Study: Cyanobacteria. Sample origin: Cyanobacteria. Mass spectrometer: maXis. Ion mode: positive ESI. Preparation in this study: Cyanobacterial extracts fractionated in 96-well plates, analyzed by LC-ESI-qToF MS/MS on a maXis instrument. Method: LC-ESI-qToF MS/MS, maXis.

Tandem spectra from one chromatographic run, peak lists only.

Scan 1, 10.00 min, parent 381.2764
++++ (>60%): [381.2777]
+ (<5%): [379.1912, 335.2941, 298.2819, 293.1005, 286.2480, 257.2298, 243.9451, 242.9235, 217.1606, 171.0108, 158.9619]

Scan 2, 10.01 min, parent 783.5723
++++ (>60%): [393.2970]
+++ (25-60%): [413.2639, 394.2984]
++ (5-25%): [414.2740, 395.3084, 315.1045, 226.9477]
+ (<5%): [781.5217, 650.9593, 474.1222, 395.2713, 394.4092, 346.7830, 303.2764, 301.1429, 251.1597, 158.9594, 139.8671]

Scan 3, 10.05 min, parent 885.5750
++++ (>60%): [495.2987]
+++ (25-60%): [496.3028, 413.2652]
++ (5-25%): [885.5660, 883.5724, 499.3193, 497.3064, 495.6570, 494.5578, 448.2371, 414.2679, 301.1326, 226.9500]
+ (<5%): [495.5736, 269.9877, 207.0370, 177.0864, 158.9821]

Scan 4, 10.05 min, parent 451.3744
++++ (>60%): [451.3739, 413.2646]
+++ (25-60%): [414.2679]
++ (5-25%): [449.2552, 449.1983, 448.2624, 433.2767, 385.2382, 381.2951, 337.8392, 301.1315, 295.2033, 226.9501, 203.1380, 183.0876, 181.1163, 158.9657, 155.1509]

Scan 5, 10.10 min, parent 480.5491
++++ (>60%): [480.5492]
++ (5-25%): [465.3063, 463.3571, 372.3132, 343.2493, 327.8868, 327.2421, 279.1044, 243.9423, 189.1642]
+ (<5%): [477.4264, 474.8902, 449.3631, 433.3250, 413.2614, 345.9537, 205.9561, 188.1009]

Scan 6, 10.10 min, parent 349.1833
++++ (>60%): [349.1822]
++ (5-25%): [347.2534, 347.2172, 347.1662, 328.2473, 308.2429, 307.2444, 285.1719, 232.0093, 219.1422, 195.1397, 189.1560, 179.1824, 149.1368, 149.0979, 147.1166, 125.1330, 121.1007]

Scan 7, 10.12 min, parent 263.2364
++++ (>60%): [261.1311]
++ (5-25%): [263.2377, 261.1639, 245.2273, 175.1565, 163.1432, 158.1075, 147.0611, 129.9897, 123.1240, 96.0864]
+ (<5%): [137.1362]

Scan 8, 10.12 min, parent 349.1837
++++ (>60%): [349.1839]
++ (5-25%): [347.2490, 347.2019, 347.1652, 347.1318, 346.2424, 328.2653, 318.2214, 279.1875, 269.9930, 182.0765, 161.0945, 160.1310, 144.1002, 134.1046, 107.0851]

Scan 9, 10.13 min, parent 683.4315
++++ (>60%): [683.4324]
++ (5-25%): [681.5602, 681.4036, 680.4072, 613.3591, 519.1835, 503.3166, 390.8761, 371.1619, 364.7292, 345.8056, 344.8514, 310.8971, 269.0945, 233.1535, 220.9548, 211.0686, 191.1512]

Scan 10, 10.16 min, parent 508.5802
++++ (>60%): [508.5809]
++ (5-25%): [506.5734, 437.2340]
+ (<5%): [506.7081, 506.3332, 505.3098, 453.7910, 439.2486, 427.2724, 376.0088, 351.1891, 290.1781, 284.8055, 282.3087, 235.1390, 158.9651, 151.0679, 133.0846]

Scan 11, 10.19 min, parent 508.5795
++++ (>60%): [508.5814]
++ (5-25%): [506.5662, 496.8058, 481.3441, 464.2552, 438.2384, 382.1938, 337.1558, 303.9046, 289.0705, 254.2829, 242.2822, 226.9600, 220.9343, 185.8857, 185.0775, 111.0403, 97.0997]

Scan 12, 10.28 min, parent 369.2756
++++ (>60%): [369.2755]
++ (5-25%): [367.2724, 231.0551, 211.1118]
+ (<5%): [324.3141, 301.1763, 301.1310, 298.1685, 293.7278, 293.2096, 292.1575, 252.8771, 243.1408, 208.1840, 207.1171, 197.9716, 184.8855]

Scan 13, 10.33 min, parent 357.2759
++++ (>60%): [357.2761]
++ (5-25%): [355.2815, 355.2451, 355.2099, 294.3355]
+ (<5%): [355.1425, 315.1437, 312.1969, 279.1941, 277.1560, 273.0758, 262.8851, 249.9156, 231.1006, 201.9626, 200.8525, 170.9745, 156.8737]

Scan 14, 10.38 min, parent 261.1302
++++ (>60%): [261.1304]
++ (5-25%): [259.2841, 259.1596, 259.1144, 173.1125, 162.1446, 160.1335, 130.0877]

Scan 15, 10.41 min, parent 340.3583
++++ (>60%): [340.3574]
++ (5-25%): [338.2348, 338.2019, 327.2171, 327.1883, 326.1703, 272.9413, 270.8672, 221.0734, 191.9033, 184.8966, 130.1176]
+ (<5%): [175.1006]

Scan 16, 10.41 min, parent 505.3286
++++ (>60%): [503.2803, 468.2693, 438.2528, 232.0883, 186.8992]
+++ (25-60%): [502.4877, 500.9980, 466.9007, 459.1956, 441.4083, 437.2360, 419.2314, 397.7769, 333.2134, 287.1483, 243.8430, 184.8855, 171.0632]

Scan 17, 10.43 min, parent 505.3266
++++ (>60%): [502.4935, 437.2353, 184.8883]
+++ (25-60%): [505.3321, 503.4915, 503.2771, 467.4128, 441.2923, 437.1122, 373.2244, 372.2023, 371.1664, 270.3179, 252.8759, 247.2081, 210.0956, 155.0694, 153.1275]

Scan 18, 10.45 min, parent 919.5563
++++ (>60%): [919.5567]
+++ (25-60%): [563.2683, 226.9524]
++ (5-25%): [915.5601, 851.5620, 789.9896, 782.8079, 780.7506, 622.2740, 605.2777, 578.2900, 564.2701, 536.2441, 535.2307, 518.2339, 506.2616, 494.5640, 375.1528]

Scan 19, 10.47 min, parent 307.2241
++++ (>60%): [307.2241, 305.1571]
+ (<5%): [305.6937, 287.2323, 272.8752, 270.8897, 265.0288, 241.0197, 238.9047, 222.9948, 219.1126, 212.0209, 184.0368, 175.1636, 159.0097, 155.0889, 150.1349, 129.9835]

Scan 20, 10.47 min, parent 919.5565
++++ (>60%): [919.5511]
+++ (25-60%): [917.6028, 622.2769, 578.2845, 563.2604, 536.2380, 518.2286, 456.8444]
++ (5-25%): [916.5820, 651.3003, 564.2703, 562.2828, 535.2477, 519.2733, 492.2713, 477.2631, 476.2505, 226.9508]

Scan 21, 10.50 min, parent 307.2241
++++ (>60%): [307.2237, 305.1577]
++ (5-25%): [266.0149, 197.1159]
+ (<5%): [305.2451, 305.2127, 238.0566, 237.0566]

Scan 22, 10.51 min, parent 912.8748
++++ (>60%): [494.5662]
+++ (25-60%): [495.5668]
++ (5-25%): [783.5112, 632.0073, 583.2085, 535.2503, 518.2431, 496.5670, 495.6797, 494.1718, 363.9278, 362.9250, 347.1356, 327.1520, 227.9481, 226.9507, 210.9848, 158.9596]

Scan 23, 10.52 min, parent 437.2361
++++ (>60%): [437.2354]
++ (5-25%): [435.2162, 398.2888, 357.2799, 327.8472, 321.8593, 315.1649, 314.1694, 252.8818, 245.1188, 231.9486, 217.0847, 207.0543, 185.8856, 157.0832, 149.1319, 137.1199, 129.9813]

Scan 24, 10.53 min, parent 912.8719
++++ (>60%): [494.5672]
+++ (25-60%): [495.5668]
++ (5-25%): [869.8140, 843.5602, 842.9996, 815.5646, 719.3185, 498.8956, 496.5680, 441.2947, 430.9120, 362.9243, 356.2086, 285.1853, 272.1033, 252.8756, 225.1220, 123.1218]

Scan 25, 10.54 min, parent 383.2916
++++ (>60%): [383.2916]
++ (5-25%): [381.2703, 381.2223, 338.3552, 307.2235, 300.1518, 161.0365, 159.0701, 109.9712]
+ (<5%): [339.3557, 319.2267, 313.1685, 187.0543]

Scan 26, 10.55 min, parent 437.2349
++++ (>60%): [437.2351]
++ (5-25%): [435.2125, 434.4279, 434.3394, 434.2952, 421.2672, 400.2057, 393.3000, 316.1587, 303.9011, 284.3055, 284.0506, 252.8780, 242.2791, 239.2374, 215.2478, 185.8965, 177.1608]

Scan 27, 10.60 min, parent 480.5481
++++ (>60%): [480.5479, 441.2971]
++ (5-25%): [478.2396, 465.3961, 463.3332, 443.2932, 442.3008, 397.8239, 329.2394, 328.2038, 259.2384, 257.2650, 256.2677, 254.1430, 232.1183, 197.0543, 188.0462, 158.9670]

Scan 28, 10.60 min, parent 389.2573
++++ (>60%): [389.2569]
++ (5-25%): [387.2897, 387.2001, 359.2159, 320.1948, 277.1327, 269.2543, 184.8855]
+ (<5%): [372.2438, 371.2184, 346.1867, 333.2238, 320.8744, 274.9833, 221.1323, 201.1656, 149.0176, 133.0854]

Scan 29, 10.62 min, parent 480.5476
++++ (>60%): [480.5483, 441.2955]
+++ (25-60%): [442.3049]
++ (5-25%): [478.3209, 478.2751, 478.1876, 477.2937, 465.3326, 443.3040, 429.3075, 380.3048, 324.3358, 256.2924, 256.2629, 245.1062, 228.2296, 194.0818, 169.0645]

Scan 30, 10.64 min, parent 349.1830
++++ (>60%): [349.1822]
++ (5-25%): [347.2341, 347.1911, 347.1334, 347.0724, 329.6730, 309.9923, 271.0699, 271.0044, 224.0095, 219.1862, 216.9233, 151.0948, 140.1026, 95.0455]

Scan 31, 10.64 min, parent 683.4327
++++ (>60%): [683.4332]
++ (5-25%): [681.5309, 681.4302, 663.4377, 635.5894, 597.3068, 430.9128, 357.1472, 288.1404, 285.2221, 279.1907, 275.1583, 267.1293, 266.9634, 243.9484, 226.9506, 134.0170, 130.9861]

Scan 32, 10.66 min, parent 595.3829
++++ (>60%): [595.3802]
++ (5-25%): [593.6331, 526.2849, 525.2892, 509.2544, 431.2928, 388.8521, 373.2659, 362.9195, 348.2301, 322.1493, 308.2566, 286.9490, 226.9513, 185.8936, 184.9911, 158.9620, 122.1036]

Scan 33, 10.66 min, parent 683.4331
++++ (>60%): [683.4326]
++ (5-25%): [681.4847, 681.4019, 627.3522, 597.4146, 488.3025, 483.8619, 476.9348, 405.3298, 336.1767, 325.8967, 302.8781, 300.9622, 289.0803, 279.1940, 237.0748, 226.9528, 190.9173]

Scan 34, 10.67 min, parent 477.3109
++++ (>60%): [477.3092, 346.7980]
+++ (25-60%): [475.7836, 475.3472, 475.2709, 474.3464, 441.2930, 420.4868, 393.1890, 363.8022, 303.1552, 291.1685, 270.7619, 256.2581, 235.1298, 177.1094, 151.0605, 138.0933]

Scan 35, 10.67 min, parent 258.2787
++++ (>60%): [258.2788]
+++ (25-60%): [256.3000, 212.1194, 144.9903]
++ (5-25%): [248.8500]

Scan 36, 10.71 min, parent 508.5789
++++ (>60%): [508.5797]
++ (5-25%): [506.3442, 459.3105, 441.2997, 438.2437, 407.1268, 401.2609, 371.1617, 305.1649, 270.3201, 198.0669]
+ (<5%): [492.5335, 390.4116, 256.3113, 254.2762, 224.2090, 205.1569, 203.1407]

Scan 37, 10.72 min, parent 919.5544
++++ (>60%): [919.5486]
+++ (25-60%): [623.2855, 622.2753, 362.9250]
++ (5-25%): [900.4062, 864.7665, 782.8364, 766.7599, 756.3795, 622.3918, 604.2443, 578.2809, 536.2405, 507.2755, 497.3465, 430.9332, 259.1742, 226.9506]

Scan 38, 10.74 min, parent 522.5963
++++ (>60%): [522.5962]
++ (5-25%): [270.3142, 184.8891]
+ (<5%): [520.8170, 520.5928, 519.3761, 518.3354, 485.2900, 480.5170, 455.3112, 401.2410, 325.1569, 320.8616, 306.8883, 280.2058, 268.0603, 226.9503, 184.0718]

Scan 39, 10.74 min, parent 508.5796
++++ (>60%): [508.5829]
++ (5-25%): [505.3396, 492.5556, 441.2949, 381.1861, 341.2019, 282.3220, 256.3050, 226.9480]
+ (<5%): [441.2403, 439.1500, 365.2195, 351.2262, 293.0699, 289.0836, 237.1452, 235.1328, 170.0855]

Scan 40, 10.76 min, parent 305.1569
++++ (>60%): [305.1567]
++ (5-25%): [303.1656, 303.1026, 123.0844, 49.0751]
+ (<5%): [266.2034, 235.0112, 137.1316]

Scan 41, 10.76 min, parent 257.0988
++++ (>60%): [257.1009]
++ (5-25%): [255.1215, 239.1609, 238.1489, 229.2138, 201.1744, 195.1260, 193.1183, 189.0932, 181.0951, 173.1022, 96.0865, 91.0962]

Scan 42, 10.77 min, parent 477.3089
++++ (>60%): [477.3122, 460.2929, 256.2639]
+++ (25-60%): [474.8514, 474.2488, 459.2951, 445.3686, 439.2945, 430.3021, 312.3238, 306.8927, 287.1214, 284.3134, 283.2026, 270.3139, 257.2622, 228.2345, 221.1415]

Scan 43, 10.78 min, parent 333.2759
++++ (>60%): [333.2776]
+++ (25-60%): [331.2137]
++ (5-25%): [331.2473, 331.1423, 331.0964, 275.1257, 265.9607, 259.0883, 201.0475, 200.8610, 132.9801]

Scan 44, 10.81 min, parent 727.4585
++++ (>60%): [727.4581]
+++ (25-60%): [307.2212]
++ (5-25%): [725.4188, 724.4949, 715.4539, 711.4668, 686.4377, 685.4409, 664.4348, 551.3243, 495.3827, 442.2950, 430.9131, 317.1006, 196.2116, 136.1122, 133.0901, 121.1029]

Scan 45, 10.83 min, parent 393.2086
++++ (>60%): [393.2084]
++ (5-25%): [366.3009, 226.9525, 158.9604]
+ (<5%): [391.2641, 391.2318, 391.1203, 390.2475, 350.9656, 323.9633, 319.2592, 254.9943, 253.2022, 245.2186, 206.1304, 195.1176]

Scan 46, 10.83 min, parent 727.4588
++++ (>60%): [727.4600]
++ (5-25%): [725.4532, 725.3834, 685.4345, 650.4476, 588.9713, 526.8257, 455.3062, 320.8624, 307.2221, 294.9370, 252.8781, 234.1180, 226.9537, 183.1201, 176.0816, 158.9658, 143.0796]

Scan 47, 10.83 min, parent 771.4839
++++ (>60%): [771.4789, 226.9523]
+++ (25-60%): [430.9143]
++ (5-25%): [769.4912, 758.8785, 634.8798, 634.8090, 603.1351, 566.8821, 498.8990, 472.8997, 469.9382, 362.9277, 338.1176, 295.8777, 252.8714, 215.0982, 158.9631]

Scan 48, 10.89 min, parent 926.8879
++++ (>60%): [494.5634]
+++ (25-60%): [495.5682]
++ (5-25%): [923.0082, 922.0041, 864.5211, 824.3748, 524.8232, 509.5869, 497.0182, 496.5656, 456.8274, 453.5493, 442.2955, 441.3375, 438.4960, 325.2324, 252.8771, 121.0984]

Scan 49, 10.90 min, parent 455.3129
++++ (>60%): [455.3121]
+ (<5%): [453.3669, 453.2159, 452.5494, 452.5177, 452.3123, 437.2985, 424.2744, 413.2618, 386.2348, 385.2615, 354.1154, 329.1769, 289.9132, 287.0399, 220.1947, 170.0518, 158.1550]

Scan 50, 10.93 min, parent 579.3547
++++ (>60%): [579.3527, 549.3885, 279.1936]
+++ (25-60%): [563.3964, 550.3893, 441.2955, 267.1812, 188.1526]
++ (5-25%): [531.2884, 457.2399, 347.2539, 329.1707, 308.7459, 275.1548, 261.1218, 231.1398, 225.1866, 117.0762]

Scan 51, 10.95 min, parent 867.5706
++++ (>60%): [867.5762]
+++ (25-60%): [438.5025]
++ (5-25%): [600.3813, 566.8821, 565.3900, 545.3240, 494.5518, 455.3185, 439.5011, 432.2525, 430.9183, 364.1989, 363.1913, 362.9253, 320.8498, 309.1484, 226.9483, 158.9640]

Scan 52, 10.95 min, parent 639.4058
++++ (>60%): [639.4104]
++ (5-25%): [637.6434, 637.5149, 637.3992, 625.4397, 622.4271, 569.3158, 507.1345, 457.3466, 430.9087, 333.9651, 331.1744, 318.2747, 312.1547, 306.2473, 283.2636, 265.9636, 137.1385]

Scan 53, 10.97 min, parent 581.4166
++++ (>60%): [581.4167]
++ (5-25%): [579.3493, 564.4095, 563.4080, 550.3964, 549.3949, 279.1923]
+ (<5%): [565.4136, 551.4011, 550.4335, 541.4438, 523.3774, 518.3788, 456.8547, 379.9075, 293.1868, 280.1955, 184.8870]

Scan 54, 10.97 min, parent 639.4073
++++ (>60%): [639.4047]
++ (5-25%): [637.4257, 637.2618, 636.4199, 570.3606, 570.3014, 569.3120, 524.3253, 505.7621, 284.2657, 283.2654, 273.1512, 271.1127, 261.1295, 254.2923, 209.1186, 161.1300, 160.9708]

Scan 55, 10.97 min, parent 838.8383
++++ (>60%): [226.9510]
+++ (25-60%): [430.9078]
++ (5-25%): [836.9719, 836.5593, 771.4886, 770.8445, 702.8585, 605.9022, 566.8895, 547.3546, 419.2352, 362.9348, 362.9222, 335.1488, 243.0262, 221.9738, 158.9648, 147.0394]

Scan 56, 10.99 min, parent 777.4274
++++ (>60%): [777.4293, 697.4324]
+++ (25-60%): [774.8733, 698.4380]
++ (5-25%): [775.8769, 773.6544, 773.5222, 712.5313, 700.4521, 699.4427, 683.7812, 683.4210, 507.2719, 359.1673, 334.1367, 226.9549, 158.9644, 129.9904]

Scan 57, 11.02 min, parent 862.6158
++++ (>60%): [860.5428, 859.5366, 295.1295]
+++ (25-60%): [836.5466, 465.3021, 379.2338, 363.1892, 345.1993, 309.1504, 297.1861, 265.9632, 255.2086, 229.1227, 226.9521, 223.1438, 217.1230, 202.0929, 151.0783]

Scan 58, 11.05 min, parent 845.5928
++++ (>60%): [845.5976]
+++ (25-60%): [226.9517]
++ (5-25%): [844.0812, 843.5098, 663.3892, 592.8469, 570.2587, 537.9158, 455.3104, 430.9169, 428.9367, 404.3014, 396.9279, 378.9132, 351.1523, 308.2397, 177.0168, 146.0661]

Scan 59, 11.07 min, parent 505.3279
++++ (>60%): [503.5294, 503.2801, 502.4966, 263.0670]
+++ (25-60%): [488.7783, 488.3154, 487.3105, 467.3567, 438.2466, 437.2950, 437.2394, 320.8676, 287.1416, 264.0730, 252.8849, 227.0854, 184.8867, 168.0802]

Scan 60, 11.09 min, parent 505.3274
++++ (>60%): [263.0697]
+++ (25-60%): [505.3276, 503.4982, 503.3594, 503.2837, 489.3320, 488.3168, 459.2172, 437.2409, 320.8632, 289.2023, 264.0698]
++ (5-25%): [502.4883, 441.3202, 418.2715, 334.1148, 319.1489, 108.0822]

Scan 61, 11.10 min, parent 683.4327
++++ (>60%): [683.4339]
++ (5-25%): [681.4741, 665.4612, 598.4420, 511.9532, 405.2060, 341.0222, 319.2369, 235.0751, 226.9540, 207.0314, 205.1258, 190.0220, 175.1585, 151.0753, 151.0337, 147.0635, 122.0707]

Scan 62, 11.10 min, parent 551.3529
++++ (>60%): [497.2794]
+++ (25-60%): [551.3546, 498.2819]
++ (5-25%): [549.3973, 482.2701, 481.2585, 442.2299, 441.2131, 363.1691, 308.1197, 254.0594, 252.0471]
+ (<5%): [549.3423, 548.2723, 496.2513, 475.2923, 223.0277, 210.0249]

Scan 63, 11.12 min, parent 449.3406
++++ (>60%): [449.3417]
++ (5-25%): [311.1992, 263.2662, 253.1221, 241.1198, 238.0994, 235.1154, 225.0913, 224.0829, 221.0907, 213.0894, 211.1129, 211.0735, 207.1150, 193.1041, 188.0802, 187.0757, 171.0797]

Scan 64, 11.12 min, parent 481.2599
++++ (>60%): [481.2601]
+++ (25-60%): [441.3004]
++ (5-25%): [479.2317, 442.2979, 411.7264, 346.1575, 339.1431, 283.1892, 278.1909, 278.0914, 266.2813, 228.2204, 167.0367, 149.0227, 141.1625, 107.0852]
+ (<5%): [203.1808, 185.8857]

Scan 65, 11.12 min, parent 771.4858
++++ (>60%): [771.4877]
+++ (25-60%): [226.9508]
++ (5-25%): [769.5992, 769.4565, 768.5643, 702.4047, 675.3400, 656.9304, 634.8723, 566.8895, 498.9064, 479.2505, 430.9152, 296.3229, 294.9381, 234.9044, 158.9629, 107.0831]

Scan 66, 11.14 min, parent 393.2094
++++ (>60%): [393.2103]
++ (5-25%): [323.2574, 158.9634, 134.0955]
+ (<5%): [391.1944, 364.3268, 355.2516, 355.1165, 338.1542, 323.1615, 308.2396, 305.1097, 226.9508, 226.9114, 134.1277, 120.9825]

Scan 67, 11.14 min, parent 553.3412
++++ (>60%): [551.3550, 497.2780]
++ (5-25%): [551.6248, 551.4293, 551.2339, 550.6274, 550.3529, 499.2959, 498.2785, 497.1164, 492.5580, 485.3083, 441.2170, 321.2288, 287.1146, 279.2022, 171.0631, 136.1080]

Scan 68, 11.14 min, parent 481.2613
++++ (>60%): [481.2619]
++ (5-25%): [479.3769, 478.3229, 451.2343, 442.3053, 441.2975, 439.3366, 437.3574, 437.1534, 434.3491, 314.0884, 297.1526, 283.1724, 278.1843, 257.2686, 240.2666, 228.2234, 211.0832]

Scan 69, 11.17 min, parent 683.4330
++++ (>60%): [683.4328]
++ (5-25%): [681.5754, 681.4550, 681.4164, 679.4598, 641.3328, 623.3960, 613.3433, 521.6172, 405.1900, 400.3530, 385.2072, 355.0714, 313.1789, 252.8757, 207.0343, 161.1305, 159.1177]

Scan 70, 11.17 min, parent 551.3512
++++ (>60%): [551.3524]
++ (5-25%): [549.3566, 549.3430, 548.5695, 548.3814, 504.2281, 503.2567, 493.5815, 485.3037, 481.2585, 470.3299, 329.1855, 296.3369, 276.9540, 200.1143, 199.1104, 182.9020, 166.0837]

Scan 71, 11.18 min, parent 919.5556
++++ (>60%): [919.5578]
+++ (25-60%): [832.5472]
++ (5-25%): [917.6251, 902.5535, 901.5490, 876.5674, 875.5713, 833.5534, 816.5402, 815.5624, 677.2996, 591.2612, 531.2488, 504.2396, 503.2421, 362.9260, 265.9606, 226.9522]

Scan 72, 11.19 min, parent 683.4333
++++ (>60%): [683.4317]
++ (5-25%): [681.5624, 612.8719, 593.9427, 523.5965, 479.9743, 456.8506, 418.9790, 417.2982, 387.1945, 341.0262, 283.1826, 235.0937, 221.0853, 200.9628, 199.1472, 133.0972, 122.0928]

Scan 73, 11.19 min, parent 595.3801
++++ (>60%): [595.3816]
++ (5-25%): [593.3669, 593.3171, 537.3622, 525.2910, 511.3010, 492.5375, 440.2092, 362.9437, 362.9114, 352.7953, 331.1755, 271.1556, 268.3033, 243.2127, 191.1267, 155.0694, 147.1216]

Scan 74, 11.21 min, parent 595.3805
++++ (>60%): [595.3829]
++ (5-25%): [593.4614, 576.6104, 527.2838, 526.2848, 525.3479, 525.2783, 492.5544, 479.2602, 456.8438, 388.8455, 362.9293, 243.1478, 226.9547, 199.1699, 186.8887, 174.0832, 158.9625]
